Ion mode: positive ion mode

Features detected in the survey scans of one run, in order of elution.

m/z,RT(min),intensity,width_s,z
549.514,17.10,3.4e1,9,-
419.325,17.10,3.1e1,6,-
603.566,17.10,2.6e1,8,-
538.527,17.11,5.7e1,7,-
566.571,17.11,5.4e1,4,-
273.174,17.11,3.9e1,14,-
526.535,17.11,3.8e1,5,-
688.673,17.11,3.4e1,6,-
553.547,17.11,3.1e1,8,-
487.375,17.11,2.4e1,6,-
573.521,17.11,2.1e1,7,-
393.305,17.11,1.9e1,4,-
495.464,17.11,1.6e1,5,-
457.344,17.11,1.4e1,3,-
455.424,17.11,1.3e1,4,-
613.676,17.11,1.2e1,4,-
578.572,17.12,6.0e1,7,-
637.645,17.12,3.6e1,5,-
651.660,17.12,2.8e1,8,-
484.491,17.12,1.9e1,6,-
684.642,17.12,3.3e1,6,-
571.482,17.12,2.8e1,8,-
508.486,17.12,2.6e1,6,-
521.474,17.12,2.3e1,7,-
663.670,17.12,2.2e1,4,-
530.480,17.12,1.5e1,3,-
709.518,17.13,6.2e1,6,-
695.503,17.13,5.2e1,4,-
562.530,17.13,4.5e1,3,-
676.661,17.13,4.3e1,4,-
581.590,17.13,4.1e1,5,-
642.598,17.13,3.2e1,10,-
682.648,17.13,2.8e1,5,-
753.516,17.13,2.8e1,5,-
512.515,17.13,2.8e1,3,-
413.269,17.13,2.6e1,3,-
597.625,17.13,2.4e1,8,-
653.662,17.13,2.4e1,4,-
736.553,17.13,2.0e1,4,-
679.694,17.13,2.0e1,5,-
548.519,17.14,4.5e1,4,-
591.576,17.14,3.4e1,5,-
766.566,17.14,2.6e1,4,-
539.539,17.14,2.4e1,5,-
691.687,17.14,1.9e1,4,-
550.533,17.15,5.8e1,14,-
602.562,17.15,5.0e1,6,-
536.524,17.15,4.3e1,13,-
129.990,17.15,1.8e1,9,-
596.615,17.16,5.9e1,13,-
102.127,17.16,5.2e1,4,-
593.590,17.16,3.7e1,4,-
609.624,17.16,3.6e1,8,-
698.225,17.16,2.7e1,3,-
331.217,17.16,1.1e1,4,-
648.645,17.17,5.7e1,14,-
575.414,17.17,1.7e1,6,-
124.088,17.17,1.3e1,6,-
414.272,17.17,1.2e1,4,-
664.664,17.17,4.4e1,14,-
619.595,17.17,3.8e1,4,-
586.529,17.17,3.5e1,7,-
547.498,17.17,2.3e1,3,-
640.682,17.17,1.7e1,8,-
707.736,17.17,1.5e1,3,-
590.576,17.18,5.0e1,11,-
182.193,17.18,4.3e1,9,-
574.532,17.18,4.1e1,5,-
651.665,17.18,3.1e1,3,-
567.560,17.18,2.9e1,3,-
599.518,17.18,2.5e1,8,-
661.651,17.18,2.4e1,5,-
509.488,17.18,2.3e1,8,-
720.734,17.18,2.3e1,6,-
441.300,17.18,2.3e1,4,-
687.664,17.18,2.3e1,5,-
495.474,17.18,1.5e1,3,-
146.984,17.19,5.0e1,14,-
590.563,17.19,5.0e1,15,-
567.572,17.19,4.3e1,11,-
633.593,17.19,3.2e1,5,-
597.607,17.19,2.7e1,5,-
399.324,17.19,2.3e1,5,-
742.724,17.19,1.4e1,4,-
475.393,17.19,1.4e1,5,-
676.676,17.20,4.1e1,7,-
698.231,17.20,3.0e1,5,1
265.970,17.20,2.7e1,8,-
105.960,17.20,1.2e1,6,-
684.211,17.21,5.0e1,5,-
704.725,17.21,2.4e1,5,-
655.599,17.21,2.2e1,5,-
584.612,17.21,2.0e1,9,-
701.694,17.21,1.6e1,6,-
496.487,17.22,3.1e1,7,-
686.642,17.22,2.8e1,4,-
670.632,17.22,2.7e1,11,-
173.084,17.22,1.1e1,6,-
618.598,17.23,5.9e1,13,-
630.602,17.23,4.3e1,7,-
605.586,17.23,3.8e1,12,-
591.564,17.23,3.7e1,4,-
700.677,17.23,3.2e1,7,-
519.471,17.23,2.5e1,4,-
601.535,17.23,2.5e1,6,-
569.466,17.23,1.6e1,7,-
540.545,17.23,5.3e1,4,-
510.504,17.23,3.4e1,8,-
663.658,17.23,3.0e1,4,-
532.489,17.23,2.6e1,4,-
570.593,17.23,2.5e1,5,-
677.677,17.23,2.4e1,5,-
740.704,17.23,1.5e1,6,-
102.128,17.24,5.5e1,8,-
576.542,17.24,5.2e1,11,-
534.505,17.24,3.6e1,6,-
443.340,17.24,3.0e1,7,-
661.645,17.24,2.9e1,4,-
543.472,17.24,2.4e1,6,-
704.706,17.24,2.2e1,5,-
438.396,17.24,1.8e1,6,-
331.218,17.24,1.6e1,5,-
700.228,17.24,1.4e1,2,-
157.083,17.24,1.1e1,4,-
554.563,17.25,5.6e1,22,1
650.645,17.25,5.2e1,5,-
602.567,17.25,4.3e1,11,-
666.697,17.25,4.3e1,6,-
605.578,17.25,3.6e1,6,-
575.530,17.25,2.9e1,5,-
603.559,17.25,2.8e1,3,-
694.645,17.25,2.8e1,7,-
720.748,17.25,1.4e1,6,-
453.405,17.25,1.2e1,4,-
660.624,17.26,5.8e1,4,-
562.536,17.26,5.3e1,5,-
491.433,17.26,1.8e1,7,-
492.450,17.26,1.5e1,6,-
590.556,17.27,5.7e1,13,-
593.573,17.27,3.6e1,4,-
158.967,17.27,2.4e1,13,-
509.476,17.27,2.2e1,6,-
503.433,17.27,1.8e1,3,-
112.084,17.27,1.5e1,5,-
616.587,17.28,5.1e1,7,-
674.647,17.28,5.0e1,10,-
595.602,17.28,3.4e1,4,-
611.638,17.28,2.8e1,5,-
718.713,17.28,2.6e1,9,-
601.545,17.28,2.2e1,4,-
595.486,17.28,1.6e1,4,-
111.020,17.28,1.3e1,18,-
658.627,17.28,4.3e1,12,-
561.517,17.28,3.5e1,13,-
558.503,17.28,2.1e1,4,-
726.687,17.28,1.9e1,7,-
730.736,17.28,1.8e1,5,-
452.403,17.28,1.7e1,12,-
489.418,17.28,1.7e1,6,-
654.585,17.28,1.6e1,5,-
644.603,17.29,4.1e1,4,-
672.627,17.29,4.1e1,5,-
519.460,17.29,2.2e1,6,-
171.154,17.29,2.0e1,5,-
503.424,17.29,1.3e1,3,-
618.591,17.30,5.9e1,18,-
604.585,17.30,5.3e1,6,-
526.521,17.30,4.1e1,4,-
546.501,17.30,2.9e1,5,-
585.521,17.30,2.2e1,4,-
494.469,17.30,1.8e1,11,-
598.637,17.30,1.7e1,4,-
712.682,17.30,1.7e1,4,-
588.546,17.31,4.5e1,9,-
656.617,17.31,2.9e1,4,-
686.660,17.31,2.6e1,5,-
217.108,17.31,2.3e1,8,-
102.094,17.31,1.8e1,6,-
259.160,17.31,1.4e1,7,-
481.451,17.31,1.2e1,6,-
632.612,17.32,5.9e1,11,-
673.645,17.32,2.9e1,7,-
559.489,17.32,2.3e1,4,-
543.481,17.32,2.0e1,6,-
518.458,17.32,2.0e1,7,-
479.441,17.32,1.8e1,4,-
529.445,17.32,1.7e1,5,-
562.528,17.33,5.3e1,7,-
549.508,17.33,3.5e1,7,-
399.315,17.33,3.2e1,5,-
603.564,17.33,3.2e1,4,-
680.689,17.33,2.6e1,3,-
695.687,17.33,2.3e1,9,-
528.556,17.33,2.2e1,10,-
505.456,17.33,1.9e1,7,-
568.580,17.34,5.7e1,13,-
612.570,17.34,3.9e1,4,-
638.659,17.34,3.0e1,3,-
487.376,17.34,2.9e1,6,-
215.134,17.34,2.2e1,8,-
124.087,17.34,1.4e1,5,-
636.651,17.34,5.8e1,4,-
672.647,17.34,4.0e1,6,-
607.595,17.34,4.0e1,4,-
548.519,17.34,3.8e1,12,-
465.417,17.34,1.8e1,7,-
149.935,17.34,1.6e1,5,-
719.725,17.34,1.4e1,5,-
580.574,17.35,6.3e1,4,-
537.511,17.35,3.2e1,11,-
561.509,17.35,3.0e1,5,-
544.497,17.35,1.7e1,6,-
528.454,17.35,1.4e1,4,-
721.714,17.35,1.3e1,4,-
729.717,17.35,1.2e1,4,-
630.589,17.36,4.5e1,7,-
614.538,17.36,3.4e1,8,-
578.565,17.37,6.1e1,8,-
524.511,17.37,3.6e1,4,-
704.704,17.37,3.0e1,4,-
584.600,17.37,2.9e1,3,-
523.500,17.37,2.8e1,5,-
570.583,17.37,2.8e1,4,-
611.635,17.37,2.6e1,5,-
684.653,17.37,2.4e1,4,-
466.431,17.37,1.4e1,5,-
352.364,17.38,5.1e1,3,-
273.173,17.38,3.0e1,3,-
662.659,17.39,5.5e1,14,-
576.547,17.39,5.3e1,15,-
656.607,17.39,2.7e1,6,-
419.325,17.39,1.9e1,6,-
526.422,17.39,1.3e1,5,-
552.552,17.39,5.8e1,20,-
559.503,17.39,3.3e1,4,-
587.523,17.39,3.2e1,15,-
567.570,17.39,3.0e1,4,-
533.482,17.39,3.0e1,8,-
491.439,17.39,1.5e1,6,-
745.728,17.39,1.3e1,5,-
147.934,17.39,1.2e1,21,-
564.548,17.40,6.2e1,32,-
660.641,17.40,4.6e1,10,1
623.620,17.40,3.9e1,10,-
700.666,17.40,2.9e1,5,-
675.661,17.40,2.7e1,2,-
631.587,17.40,2.2e1,6,-
265.970,17.40,2.1e1,8,-
651.680,17.40,2.0e1,5,-
513.433,17.40,1.1e1,4,-
582.594,17.41,5.5e1,10,1
664.661,17.41,4.8e1,7,-
630.601,17.41,4.1e1,5,-
536.523,17.41,4.0e1,8,-
182.193,17.41,3.9e1,13,-
560.519,17.41,3.8e1,8,-
593.583,17.41,3.5e1,4,-
158.963,17.41,2.3e1,3,-
621.422,17.41,1.3e1,3,-
171.150,17.41,1.1e1,4,-
556.580,17.42,2.2e1,7,-
515.426,17.42,1.8e1,7,-
717.694,17.42,1.7e1,4,-
476.417,17.42,1.3e1,5,-
648.648,17.43,6.1e1,7,-
633.617,17.43,3.4e1,3,-
597.633,17.43,2.8e1,4,-
532.488,17.43,2.3e1,6,-
598.634,17.43,2.0e1,4,-
229.150,17.43,1.5e1,2,-
468.433,17.43,1.3e1,5,-
574.527,17.44,3.9e1,9,-
676.688,17.44,3.5e1,5,-
525.520,17.44,3.0e1,4,-
475.397,17.44,1.5e1,3,-
468.445,17.44,1.3e1,5,-
326.881,17.44,1.1e1,5,-
590.570,17.45,5.7e1,6,-
646.616,17.45,5.5e1,26,-
540.551,17.45,4.3e1,9,-
649.625,17.45,3.9e1,5,-
526.532,17.45,3.2e1,5,-
569.587,17.45,2.7e1,5,-
731.724,17.45,1.5e1,4,-
477.415,17.45,1.3e1,5,-
575.527,17.45,3.9e1,8,-
577.543,17.45,3.7e1,27,-
609.618,17.45,3.7e1,10,-
678.687,17.45,3.6e1,3,-
589.535,17.45,3.4e1,8,-
510.496,17.45,3.0e1,8,-
627.568,17.45,2.2e1,4,-
557.466,17.45,2.1e1,4,-
707.744,17.45,1.5e1,4,-
430.917,17.45,1.2e1,8,-
594.593,17.46,6.1e1,5,-
146.984,17.46,4.0e1,12,-
621.616,17.46,3.8e1,15,-
226.955,17.46,3.3e1,5,-
496.487,17.46,2.2e1,7,-
718.718,17.46,2.2e1,4,-
728.701,17.46,1.9e1,4,-
478.440,17.46,1.5e1,4,-
578.574,17.47,5.9e1,4,-
568.574,17.47,4.2e1,5,-
565.548,17.47,3.9e1,32,-
690.698,17.47,3.3e1,6,-
586.529,17.47,3.1e1,4,-
546.500,17.47,3.0e1,6,-
625.649,17.47,2.9e1,5,-
712.677,17.47,2.0e1,4,-
551.532,17.48,4.3e1,6,-
512.518,17.48,3.1e1,11,-
657.606,17.48,3.1e1,5,-
103.959,17.48,2.7e1,10,-
102.091,17.48,2.5e1,7,-
686.637,17.48,2.5e1,7,-
453.411,17.48,1.4e1,5,-
674.656,17.49,4.6e1,7,-
658.631,17.49,3.7e1,5,-
524.512,17.49,3.5e1,4,-
136.024,17.49,2.7e1,12,-
541.552,17.49,2.1e1,6,-
584.502,17.49,1.3e1,3,-
596.606,17.50,6.2e1,10,-
610.618,17.50,5.6e1,15,1
574.538,17.50,4.1e1,8,-
601.551,17.50,2.8e1,5,-
705.697,17.50,2.0e1,10,-
665.689,17.50,1.8e1,3,-
443.334,17.50,1.8e1,7,-
619.593,17.50,3.7e1,5,-
654.634,17.50,3.2e1,3,-
668.623,17.50,2.7e1,4,-
525.506,17.50,2.3e1,3,-
391.289,17.50,1.6e1,4,-
756.731,17.50,1.4e1,5,-
592.580,17.51,6.2e1,15,-
660.642,17.51,4.9e1,7,-
505.453,17.51,3.0e1,8,-
509.489,17.51,2.4e1,3,-
503.426,17.51,1.8e1,4,-
527.529,17.51,1.7e1,3,-
676.674,17.52,4.1e1,6,-
549.502,17.52,3.5e1,4,-
522.500,17.52,3.5e1,7,-
547.505,17.52,3.5e1,4,-
535.492,17.52,3.1e1,7,-
520.483,17.52,2.9e1,4,-
523.501,17.52,2.8e1,7,-
533.483,17.52,2.7e1,7,-
561.522,17.52,2.5e1,9,-
339.343,17.52,2.1e1,6,-
693.708,17.52,1.9e1,5,-
679.681,17.52,1.9e1,4,-
630.606,17.53,3.9e1,3,-
586.539,17.53,2.8e1,5,-
521.474,17.53,2.5e1,6,-
633.614,17.53,2.5e1,5,-
730.712,17.53,2.3e1,3,-
538.540,17.54,4.7e1,10,-
672.645,17.54,3.7e1,8,-
593.583,17.54,3.7e1,5,-
644.598,17.54,3.3e1,5,-
147.938,17.54,1.5e1,4,-
578.565,17.55,6.3e1,7,-
540.547,17.55,5.5e1,6,-
690.686,17.55,4.1e1,5,-
614.553,17.55,3.6e1,8,-
587.533,17.55,3.6e1,9,-
635.630,17.55,3.5e1,3,-
717.705,17.55,1.8e1,5,-
712.657,17.55,1.7e1,3,-
112.091,17.56,3.6e1,12,-
649.629,17.56,3.2e1,3,-
698.638,17.56,2.5e1,4,-
559.489,17.56,2.4e1,4,-
170.104,17.56,1.3e1,5,-
688.656,17.57,4.3e1,3,-
526.538,17.57,4.2e1,4,-
665.668,17.57,2.4e1,4,-
149.933,17.57,1.1e1,5,-
100.113,17.58,5.3e1,3,-
668.621,17.58,3.0e1,5,-
105.956,17.59,5.0e1,12,-
551.526,17.59,3.3e1,4,-
575.542,17.59,2.6e1,3,-
546.506,17.59,2.6e1,3,-
512.525,17.59,2.3e1,4,-
655.583,17.59,2.0e1,6,-
136.020,17.59,1.8e1,4,-
147.984,17.60,1.2e1,4,-
145.984,17.61,2.7e1,3,-
664.673,17.61,5.1e1,8,-
576.543,17.61,5.0e1,3,-
688.669,17.61,3.9e1,3,-
506.463,17.61,2.1e1,7,-
498.504,17.61,1.9e1,6,-
730.714,17.61,1.9e1,4,-
618.600,17.62,5.9e1,10,-
